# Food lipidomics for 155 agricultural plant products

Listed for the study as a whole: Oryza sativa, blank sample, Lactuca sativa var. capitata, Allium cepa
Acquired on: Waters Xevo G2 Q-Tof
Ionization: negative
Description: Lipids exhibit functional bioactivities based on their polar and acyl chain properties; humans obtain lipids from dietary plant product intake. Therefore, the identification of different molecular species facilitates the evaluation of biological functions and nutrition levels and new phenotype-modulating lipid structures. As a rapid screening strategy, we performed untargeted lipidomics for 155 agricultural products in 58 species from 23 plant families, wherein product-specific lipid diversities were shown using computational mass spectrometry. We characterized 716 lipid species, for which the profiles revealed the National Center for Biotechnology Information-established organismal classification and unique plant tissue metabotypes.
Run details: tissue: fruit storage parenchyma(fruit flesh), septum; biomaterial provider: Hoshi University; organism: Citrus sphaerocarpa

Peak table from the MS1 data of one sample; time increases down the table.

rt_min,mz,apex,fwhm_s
4.61,950.6034,1.5e2,3
4.61,288.7566,1.2e2,3
4.62,849.5966,2.9e2,3
4.62,664.3796,1.4e2,5
4.63,192.0198,3.5e2,4
4.63,833.5933,2.8e2,2
4.63,383.3487,2.5e2,2
4.63,796.5515,2.2e2,4
4.63,1528.1213,1.7e2,3
4.63,115.0076,1.6e2,3
4.63,299.1996,3.4e2,5
4.63,1275.7556,2.1e2,4
4.64,803.5592,5.5e2,6
4.64,674.4842,5.5e2,2
4.64,872.5619,1.4e2,2
4.64,136.0551,1.2e2,2
4.64,811.5714,3.0e2,3
4.64,816.5656,1.3e2,3
4.64,324.7173,1.2e2,3
4.65,818.5714,4.5e2,4
4.65,784.5492,3.4e2,3
4.65,112.0122,3.2e2,2
4.65,1273.7316,2.6e2,2
4.65,977.6182,2.5e2,2
4.65,193.0273,2.3e2,3
4.65,956.5561,1.1e2,3
4.65,411.3806,1.8e2,2
4.65,795.5480,1.7e2,3
4.65,685.4795,1.5e2,4
4.65,137.0135,1.4e2,2
4.65,121.0419,1.3e2,2
4.66,730.5361,4.8e2,5
4.66,844.6193,2.9e2,1
4.66,1529.1329,2.8e2,3
4.66,816.5850,2.4e2,3
4.66,322.7201,1.9e2,3
4.66,847.5768,4.2e2,3
4.66,976.6157,4.0e2,3
4.66,598.5234,3.1e2,2
4.66,801.5548,2.4e2,2
4.66,714.5044,1.6e2,3
4.67,1259.7372,5.7e2,4
4.67,699.4865,4.7e2,3
4.67,806.5863,3.1e2,2
4.67,1274.7446,2.7e2,4
4.67,945.5632,1.1e2,2
4.67,1275.7776,2.4e2,3
4.67,1329.7780,1.6e2,1
4.67,173.0128,4.3e2,2
4.68,425.3969,5.8e2,2
4.68,142.8832,2.0e2,2
4.68,959.7272,1.8e2,5
4.68,599.5224,3.0e2,3
4.68,137.0374,2.4e2,2
4.68,960.7138,1.8e2,4
4.68,155.9519,1.5e2,2
4.69,368.3639,4.1e2,2
4.69,826.5622,2.7e2,2
4.69,101.9313,2.3e2,2
4.69,794.5414,2.2e2,2
4.69,1331.8056,4.7e2,6
4.69,814.5744,3.7e2,3
4.69,822.5636,2.7e2,3
4.69,883.5535,2.4e2,2
4.69,124.0521,2.1e2,2
4.69,134.0383,1.3e2,3
4.69,1262.7596,5.9e2,1
4.69,819.6100,3.6e2,3
4.69,136.0518,2.9e2,1
4.69,1273.7579,2.5e2,3
4.69,121.0443,1.7e2,2
4.69,869.6266,1.3e2,1
4.70,630.3705,3.8e2,2
4.70,944.5689,3.2e2,2
4.70,148.0550,1.4e2,2
4.70,844.6047,3.7e2,3
4.70,645.4422,2.9e2,1
4.70,299.2036,2.8e2,2
4.70,854.5763,2.1e2,3
4.71,848.5900,4.5e2,2
4.71,115.0060,4.4e2,2
4.71,740.5309,1.6e2,1
4.71,700.5033,1.5e2,1
4.71,976.6169,3.6e2,3
4.71,866.5872,3.0e2,3
4.71,771.3826,1.9e2,2
4.72,1273.7359,5.3e2,1
4.72,192.0281,4.1e2,4
4.72,1274.7603,3.8e2,4
4.72,845.5851,3.3e2,4
4.72,630.8696,2.0e2,3
4.72,144.8814,5.2e2,2
4.72,819.5837,5.0e2,5
4.72,665.4025,3.7e2,3
4.72,485.2815,1.6e2,2
4.72,802.5549,5.4e2,3
4.72,842.5826,4.3e2,2
4.72,119.0261,1.1e2,1
4.73,959.7235,3.5e2,2
4.73,1332.8061,1.9e2,5
4.73,670.4420,3.5e2,3
4.73,694.4493,3.3e2,2
4.73,826.5439,2.5e2,2
4.73,848.6045,2.4e2,3
4.73,743.5415,2.0e2,1
4.73,121.0388,1.7e2,2
4.73,107.0251,1.2e2,6
4.74,867.5886,4.5e2,2
4.74,1276.7357,2.4e2,3
4.74,700.5036,2.3e2,2
4.74,776.5357,1.0e2,2
4.75,693.4606,5.1e2,4
4.75,1259.7414,4.8e2,3
4.75,817.5596,2.7e2,2
4.75,867.6038,2.5e2,2
4.75,808.5650,1.0e2,2
4.76,774.6040,4.2e2,2
4.76,1273.7623,3.4e2,3
4.76,142.8854,2.0e2,4
4.76,285.9447,1.8e2,3
4.76,137.0344,1.1e2,2
4.76,630.3687,1.7e2,2
4.76,821.5810,1.7e2,2
4.76,1262.7452,4.1e2,6
4.76,843.5849,3.2e2,2
4.76,898.5723,2.6e2,3
4.76,665.3977,2.6e2,3
4.76,1288.7704,1.1e2,3
4.77,1260.7227,3.0e2,2
4.77,960.7166,2.1e2,2
4.77,136.0497,1.5e2,1
4.77,674.4829,5.4e2,2
4.77,818.5930,4.8e2,5
4.77,803.5668,3.5e2,9
4.77,1276.7567,2.5e2,1
4.77,101.9350,2.0e2,4
4.77,855.5965,1.7e2,2
4.77,543.4474,1.6e2,2
4.78,691.4264,3.8e2,1
4.78,800.5399,2.9e2,1
4.78,735.4715,2.5e2,2
4.78,857.6271,2.2e2,2
4.78,685.4911,2.0e2,3
4.78,817.5779,2.7e2,2
4.78,862.6408,2.1e2,3
4.79,192.0195,4.8e2,4
4.79,827.5748,3.2e2,1
4.79,769.5580,2.5e2,2
4.79,112.0130,1.7e2,2
4.79,142.0413,1.4e2,3
4.79,299.2021,3.3e2,4
4.79,794.5529,3.2e2,2
4.79,668.5818,5.4e2,2
4.79,1275.7424,4.6e2,3
4.79,899.6475,2.0e2,2
4.79,833.6084,1.3e2,2
4.80,630.3773,2.6e2,2
4.80,731.5714,1.8e2,2
4.80,665.9049,1.4e2,2
4.80,816.5688,6.0e2,3
4.80,183.9454,2.8e2,2
4.80,1487.1139,2.6e2,2
4.81,1273.7645,2.7e2,3
4.81,863.6573,2.7e2,4
4.81,769.5759,2.6e2,2
4.81,714.5168,1.8e2,3
4.81,734.4698,3.2e2,3
4.81,109.0434,5.1e2,2
4.81,929.6434,1.3e2,2
4.82,183.9481,2.6e2,1
4.82,879.6590,3.3e2,2
4.82,322.7167,3.1e2,2
4.82,758.4713,1.4e2,3
4.83,299.2076,4.6e2,2
4.83,1007.6672,3.2e2,3
4.83,320.7211,2.8e2,2
4.83,795.5603,4.8e2,5
4.83,668.5739,4.3e2,2
4.83,1274.7677,3.8e2,3
4.84,844.6087,3.2e2,2
4.84,756.4635,1.8e2,2
4.84,1245.7455,1.2e2,3
4.84,694.4549,3.6e2,4
4.84,912.6264,3.1e2,2
4.84,904.6539,2.7e2,3
4.84,879.6373,2.2e2,3
4.84,742.5411,1.8e2,2
4.84,637.3911,1.4e2,2
4.84,1259.7608,2.5e2,2
4.84,928.6342,2.3e2,3
4.85,959.7191,5.9e2,4
4.85,845.6141,2.9e2,2
4.85,673.4728,5.6e2,2
4.85,886.6638,5.4e2,1
4.85,769.4425,2.6e2,2
4.85,857.6105,2.6e2,2
4.85,1006.6663,2.6e2,4
4.85,818.6028,2.3e2,3
4.85,796.5850,1.7e2,4
4.86,1277.7713,2.6e2,1
4.86,1260.7536,2.3e2,3
4.86,822.5637,2.7e2,3
4.86,112.0153,1.8e2,2
4.86,318.7147,1.4e2,2
4.87,115.0026,2.9e2,4
4.87,670.4564,3.6e2,5
4.87,960.7189,2.9e2,2
4.87,124.0546,1.3e2,2
4.87,142.8835,2.8e2,5
4.87,134.0348,1.2e2,3
4.88,1287.7738,3.2e2,5
4.88,133.0176,4.4e2,2
4.88,183.9451,2.4e2,2
4.88,405.0259,1.6e2,2
4.88,137.0140,1.3e2,2
4.88,783.5803,1.2e2,2
4.88,793.4397,9.9e1,2
4.89,776.6128,4.1e2,4
4.89,847.5745,2.1e2,4
4.89,637.3853,1.5e2,3
4.89,744.5587,4.6e2,3
4.89,1262.7551,2.4e2,2
4.89,322.7137,2.4e2,1
4.89,1274.7588,2.3e2,3
4.89,816.5678,2.3e2,2
4.90,674.4884,3.2e2,1
4.90,734.4650,2.9e2,2
4.90,320.7190,5.0e2,4
4.90,1273.7432,3.9e2,6
4.90,888.6755,3.4e2,2
4.91,546.4153,3.6e2,3
4.91,833.6063,3.2e2,3
4.91,285.9429,2.8e2,2
4.91,107.0234,1.6e2,2
4.91,106.0407,1.2e2,6
4.91,693.4679,5.6e2,2
4.91,834.6177,3.4e2,1
4.91,745.5577,3.0e2,6
4.91,976.6086,2.1e2,4
4.91,862.6597,1.6e2,2
4.92,744.5454,3.8e2,3
4.92,847.5979,1.4e2,3
4.92,1275.7766,3.9e2,4
4.92,985.7331,4.2e2,2
4.92,840.5717,2.9e2,1
4.92,183.9498,2.0e2,3
4.93,734.4540,5.5e2,2
4.93,693.4564,5.4e2,3
4.93,802.5560,5.4e2,2
4.93,986.7504,3.1e2,2
4.93,630.3745,1.6e2,2
4.93,173.0092,4.8e2,4
4.93,834.6355,4.7e2,2
4.93,869.6021,4.0e2,3
4.93,812.5846,2.3e2,4
4.93,714.5163,1.8e2,3
4.93,121.0410,1.6e2,4
4.93,758.4606,1.3e2,2
4.93,139.9572,1.2e2,1
4.94,940.5476,2.5e2,2
4.94,1287.7867,4.7e2,2
4.94,531.4413,4.5e2,2
4.94,129.0211,3.6e2,2
4.94,861.6467,3.4e2,4
4.94,322.7197,2.3e2,3
4.94,942.5298,1.7e2,3
4.95,858.6183,2.3e2,2
4.95,771.3938,4.4e2,2
4.95,381.3763,3.6e2,2
4.95,112.0129,3.0e2,2
4.95,829.5823,2.0e2,1
4.95,860.6420,1.5e2,6
4.95,845.6127,3.4e2,2
4.95,805.5847,2.9e2,4
4.95,637.3746,1.5e2,2
4.95,1087.5358,1.2e2,1
4.96,698.4897,3.4e2,2
4.96,322.7131,3.4e2,2
4.96,148.0506,2.8e2,3
4.96,812.5718,2.1e2,4
4.96,647.4679,1.8e2,3
4.97,788.6261,2.9e2,1
4.97,142.8807,2.2e2,6
4.97,1262.7505,2.0e2,2
4.97,674.4741,1.7e2,2
4.97,691.4372,1.6e2,3
4.97,845.6664,4.7e2,2
4.97,693.4437,2.4e2,3
4.97,381.3814,1.8e2,2
4.97,826.5683,1.4e2,4
4.97,671.6011,5.0e2,2
4.97,107.0230,3.2e2,2
4.97,734.4718,1.6e2,2
4.97,863.6596,1.5e2,2
4.98,699.4929,5.8e2,6
4.98,833.6068,5.1e2,3
4.98,828.5844,3.8e2,3
4.98,1259.7430,3.5e2,2
4.98,891.6487,2.8e2,4
4.98,694.4619,2.2e2,3
4.98,182.8369,1.7e2,2
4.98,985.7270,1.4e2,2
4.99,571.4389,5.0e2,2
4.99,115.0063,4.0e2,2
4.99,101.9339,3.4e2,3
4.99,121.0368,2.1e2,3
4.99,862.6625,1.2e2,1
4.99,856.6157,4.2e2,4
4.99,1287.7668,2.8e2,3
4.99,620.4554,1.5e2,1
5.00,844.6618,5.2e2,2
5.00,532.4388,2.6e2,1
5.00,159.9798,2.7e2,1
5.00,123.0585,2.2e2,1
5.01,620.4469,2.8e2,3
5.01,142.8848,2.3e2,3
5.01,183.9466,5.0e2,2
5.01,804.5802,5.0e2,4
5.01,840.5801,3.4e2,2
5.01,1275.7714,2.4e2,2
5.01,559.4652,1.7e2,3
5.02,869.6195,4.2e2,3
5.02,106.0431,1.6e2,2
5.02,693.4532,4.6e2,3
5.02,144.8850,3.2e2,2
5.02,717.4461,2.6e2,2
5.02,771.5722,2.6e2,1
5.03,322.7202,3.0e2,2
5.03,545.4188,2.9e2,2
5.03,858.6402,2.5e2,2
5.03,734.4699,1.6e2,2
5.03,110.0462,1.2e2,2
5.03,718.5732,5.0e2,2
5.03,115.0036,4.6e2,2
5.03,745.6004,4.5e2,6
5.03,1261.7456,2.0e2,2
5.03,720.5898,1.8e2,2
5.04,192.0246,5.6e2,3
5.04,1290.7964,3.5e2,2
5.04,670.4450,2.6e2,6
5.04,746.5938,2.4e2,3
5.04,1276.7792,1.4e2,2
5.04,866.6268,4.6e2,2
5.04,828.5614,4.0e2,2
5.04,136.0502,1.7e2,2
5.04,857.6213,1.2e2,3
5.05,1261.7783,3.9e2,2
5.05,856.5890,3.6e2,3
5.05,683.6100,3.3e2,2
5.05,782.5761,3.1e2,2
5.05,1273.7507,1.9e2,3
5.05,1262.7533,1.8e2,2
5.05,926.6197,3.0e2,3
5.05,137.0121,2.8e2,4
5.05,320.7204,2.6e2,6
5.06,674.4804,4.7e2,1
5.06,783.5834,2.4e2,4
5.06,318.7185,1.9e2,2
5.06,670.4807,1.8e2,1
5.06,829.5782,2.3e2,5
5.06,840.5617,1.7e2,4
5.06,157.0518,1.4e2,5
5.07,531.4331,4.8e2,3
5.07,865.6376,4.1e2,5
5.07,129.0193,3.2e2,3
5.07,694.4646,2.7e2,2
5.07,989.6387,2.1e2,2
5.07,1276.7697,1.8e2,2
5.07,990.6608,1.8e2,2
5.08,833.5967,3.3e2,2
5.08,858.6268,2.5e2,2
5.08,531.4423,4.3e2,2
5.08,1287.7803,3.2e2,2
5.08,137.0345,1.8e2,2
5.08,894.5529,2.7e2,4
5.08,691.4298,2.6e2,1
5.09,689.4080,3.1e2,2
5.09,1259.7323,2.9e2,3
5.09,137.0039,2.4e2,2
5.09,592.4184,2.0e2,2
5.09,123.0533,1.5e2,6
5.10,192.0213,4.0e2,2
5.11,107.0256,2.7e2,3
5.11,845.6091,1.2e2,3
5.12,831.5841,3.0e2,2
5.12,134.8938,1.9e2,2
5.12,1261.7772,1.9e2,2
5.12,101.9360,1.4e2,4
5.12,187.9391,1.1e2,2
5.12,763.4516,2.6e2,2
5.12,559.4448,3.7e2,1
5.12,1260.7328,2.0e2,2
5.12,183.9495,2.0e2,3
5.13,828.5613,3.3e2,2
5.13,805.4724,1.4e2,3
5.13,826.5727,1.2e2,1
5.13,858.6604,4.3e2,2
5.13,832.6200,2.6e2,3
5.13,142.8819,2.4e2,4
5.13,144.9229,1.2e2,2
